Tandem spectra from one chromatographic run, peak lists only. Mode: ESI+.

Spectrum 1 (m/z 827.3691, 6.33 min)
66.9758:5 72.0814:5 86.0970:16 102.9892:5 109.0287:6 120.0811:8 191.0314:11 218.7728:6 228.9618:6 395.1687:7 437.1768:17 455.1920:16 783.3504:7 827.3654:100

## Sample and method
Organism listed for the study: Viridiplantae
MS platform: Orbitrap Fusion
Run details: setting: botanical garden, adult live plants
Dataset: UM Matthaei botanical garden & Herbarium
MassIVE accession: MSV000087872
